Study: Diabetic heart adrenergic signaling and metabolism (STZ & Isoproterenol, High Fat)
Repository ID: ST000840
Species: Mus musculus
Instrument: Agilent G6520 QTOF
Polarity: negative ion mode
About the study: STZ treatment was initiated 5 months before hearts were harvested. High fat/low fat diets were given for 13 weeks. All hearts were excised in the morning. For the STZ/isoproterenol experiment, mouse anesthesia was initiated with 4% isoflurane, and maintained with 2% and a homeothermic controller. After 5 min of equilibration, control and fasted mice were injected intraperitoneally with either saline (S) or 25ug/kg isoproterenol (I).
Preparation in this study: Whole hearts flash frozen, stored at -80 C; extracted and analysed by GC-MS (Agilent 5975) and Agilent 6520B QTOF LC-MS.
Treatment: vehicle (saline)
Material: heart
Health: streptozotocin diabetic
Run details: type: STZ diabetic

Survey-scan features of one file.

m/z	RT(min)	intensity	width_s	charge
182.052	15.77	3.0e3	18	-
242.072	15.77	1.9e3	17	-
366.004	15.77	9.4e2	28	-
116.955	15.79	1.6e3	33	-
345.070	15.79	1.4e3	13	-
308.066	15.80	2.7e3	30	-
95.958	15.80	1.0e3	14	-
215.026	15.80	9.3e2	30	-
470.243	15.82	1.4e3	99	-
274.045	15.82	1.3e3	25	-
236.854	15.82	1.2e3	15	-
255.067	15.84	1.5e3	17	-
347.077	15.85	9.1e2	32	-
249.025	15.87	1.3e3	29	-
198.946	15.87	1.2e3	14	-
325.016	15.89	1.8e3	26	1
489.264	15.90	1.4e3	26	-
515.276	15.90	9.6e2	15	-
487.269	15.92	2.4e3	262	-
503.257	15.92	9.1e2	32	-
325.014	15.95	1.5e3	15	-
134.892	15.95	1.2e3	7	-
327.015	15.95	9.7e2	49	-
145.054	15.95	8.6e2	11	-
327.222	15.97	8.2e2	47	-
345.076	15.98	1.5e3	25	-
461.258	16.02	1.4e3	38	-
134.891	16.02	1.0e3	16	-
443.119	16.02	8.5e2	41	-
256.229	16.08	1.3e3	14	-
197.800	16.10	8.3e2	11	-
515.268	16.13	9.0e2	25	-
345.079	16.18	1.4e3	118	-
951.963	16.18	1.2e3	10	2
196.896	16.18	8.1e2	8	-
145.055	16.22	8.8e2	36	-
501.254	16.22	8.7e2	35	-
444.227	16.25	8.9e2	41	-
155.943	16.25	8.1e2	7	-
161.988	16.27	1.6e3	9	-
449.277	16.27	9.7e2	49	-
194.905	16.28	1.2e3	6	-
78.956	16.30	2.8e3	14	-
916.442	16.30	2.3e3	12	2
603.944	16.30	1.4e3	460	-
134.889	16.30	1.3e3	50	-
197.962	16.30	1.1e3	14	-
325.017	16.32	1.6e3	10	-
177.960	16.32	9.5e2	14	-
325.013	16.33	1.1e3	6	-
513.283	16.35	1.0e3	17	1
489.264	16.38	1.6e3	103	-
461.264	16.38	1.3e3	22	-
249.027	16.38	1.0e3	108	-
489.266	16.42	1.4e3	11	-
880.924	16.42	9.1e2	14	2
156.937	16.43	9.0e2	23	-
141.011	16.45	8.3e2	30	-
441.120	16.48	1.3e3	44	1
959.949	16.60	1.0e3	115	-
325.013	16.61	1.9e3	86	-
461.257	16.61	1.6e3	16	-
328.047	16.63	9.3e2	12	-
447.262	16.65	1.2e3	60	-
488.269	16.71	8.4e2	38	-
327.010	16.73	8.4e2	30	-
173.951	16.75	1.1e3	23	-
196.897	16.75	9.6e2	43	-
513.284	16.75	8.0e2	16	1
256.228	16.76	1.3e3	127	-
390.242	16.76	8.3e2	44	-
470.243	16.80	1.1e3	36	-
214.910	16.83	9.9e2	6	-
268.891	16.85	8.0e2	25	-
513.284	16.85	8.0e2	9	-
693.953	16.88	8.5e2	66	-
434.283	16.90	9.0e2	97	-
515.273	16.90	8.8e2	39	-
282.242	16.91	1.1e3	114	-
447.259	16.93	1.1e3	55	-
581.351	17.00	8.7e2	96	-
247.034	17.05	1.6e3	90	-
310.893	17.06	9.7e2	30	-
141.010	17.08	8.2e2	45	-
116.955	17.10	1.2e3	47	-
390.239	17.10	8.0e2	9	-
156.936	17.11	1.0e3	20	-
463.263	17.15	8.7e2	28	-
325.017	17.18	1.6e3	8	-
156.939	17.20	1.0e3	9	-
515.276	17.31	8.1e2	9	-
828.969	17.33	1.7e3	496	-
174.949	17.33	1.2e3	78	-
693.953	17.36	9.0e2	143	-
134.890	17.39	9.3e2	39	-
489.260	17.41	1.3e3	13	-
122.963	17.43	1.6e3	68	-
274.045	17.43	1.0e3	22	-
435.270	17.46	8.4e2	46	-
196.899	17.51	1.2e3	27	-
488.270	17.51	9.0e2	31	-
174.052	17.51	8.1e2	28	-
204.906	17.54	1.1e3	37	-
515.266	17.56	8.1e2	40	-
287.903	17.58	1.1e3	46	-
214.907	17.61	1.5e3	34	-
434.284	17.63	9.9e2	23	-
938.977	17.64	9.6e2	127	-
983.973	17.71	1.6e3	274	-
463.257	17.71	9.6e2	19	-
447.263	17.74	1.0e3	15	-
194.903	17.84	1.4e3	18	-
156.938	17.87	1.1e3	44	-
274.044	17.89	8.9e2	17	-
203.059	17.91	1.2e3	23	-
268.892	17.91	1.1e3	101	-
581.350	17.91	9.9e2	39	-
116.953	17.94	1.3e3	84	-
204.905	17.94	1.0e3	47	-
214.907	17.96	1.6e3	45	-
463.257	17.96	9.3e2	32	-
194.901	17.99	1.1e3	5	-
461.258	18.01	1.8e3	89	1
310.892	18.01	1.6e3	67	-
325.013	18.01	1.5e3	43	1
217.077	18.01	1.4e3	16	-
132.929	18.01	8.3e2	37	-
433.283	18.02	2.9e3	295	-
390.241	18.07	9.4e2	103	-
408.270	18.07	9.1e2	110	-
196.896	18.09	1.5e3	29	-
229.075	18.11	2.9e3	41	-
239.027	18.14	1.5e3	13	-
174.949	18.16	1.2e3	58	-
287.902	18.17	1.4e3	75	-
156.936	18.17	1.1e3	7	-
447.050	18.19	1.9e3	14	-
272.874	18.19	8.9e2	28	-
304.051	18.21	1.0e3	12	-
155.941	18.21	8.5e2	56	-
501.251	18.21	8.2e2	67	-
253.041	18.24	2.6e3	24	-
463.021	18.24	1.4e3	14	-
194.906	18.24	1.3e3	6	-
307.070	18.24	8.7e2	43	-
233.916	18.26	3.7e3	112	-
252.046	18.26	3.0e3	9	-
231.089	18.26	1.1e3	35	-
134.890	18.26	8.6e2	8	-
272.083	18.27	8.1e2	21	-
258.912	18.29	2.6e3	95	-
449.276	18.29	1.2e3	142	-
259.119	18.29	8.4e2	13	-
210.923	18.32	2.7e3	126	-
352.071	18.34	2.3e3	9	-
447.261	18.34	1.1e3	132	-
258.914	18.36	2.3e3	7	-
245.106	18.36	1.8e3	22	-
281.035	18.36	1.6e3	11	-
434.284	18.39	1.0e3	106	-
177.029	18.41	9.8e2	27	-
292.882	18.42	3.0e3	97	-
366.874	18.44	8.2e2	61	-
435.267	18.44	8.1e2	10	-
340.046	18.46	9.4e2	14	-
357.097	18.46	8.8e2	10	-
288.900	18.47	3.7e3	119	-
196.897	18.47	1.4e3	49	-
364.878	18.49	1.7e3	70	1
234.914	18.50	3.6e3	119	-
247.035	18.50	1.2e3	35	-
156.939	18.50	1.0e3	47	-
959.951	18.52	1.1e3	53	-
503.262	18.52	9.4e2	77	-
214.907	18.54	1.8e3	30	-
489.266	18.54	1.2e3	19	-
345.087	18.54	8.6e2	8	-
310.892	18.55	1.9e3	39	-
275.212	18.55	8.0e2	21	-
173.951	18.57	1.1e3	118	-
377.129	18.59	1.2e3	7	-
247.082	18.59	9.9e2	16	-
463.258	18.59	9.0e2	53	-
345.092	18.59	8.2e2	15	-
275.094	18.60	8.9e2	13	-
293.882	18.64	9.5e2	22	-
257.915	18.64	9.0e2	32	-
145.052	18.65	8.6e2	14	-
231.057	18.67	3.4e3	8	-
309.091	18.67	1.4e3	11	-
155.942	18.67	8.4e2	6	-
407.268	18.69	2.7e3	217	-
309.094	18.69	1.2e3	14	-
205.063	18.69	1.2e3	9	-
71.011	18.70	2.2e3	9	-
189.050	18.70	1.8e3	20	-
144.062	18.70	9.4e2	7	-
366.877	18.70	9.0e2	23	-
325.018	18.70	8.6e2	13	-
219.065	18.72	1.1e3	8	-
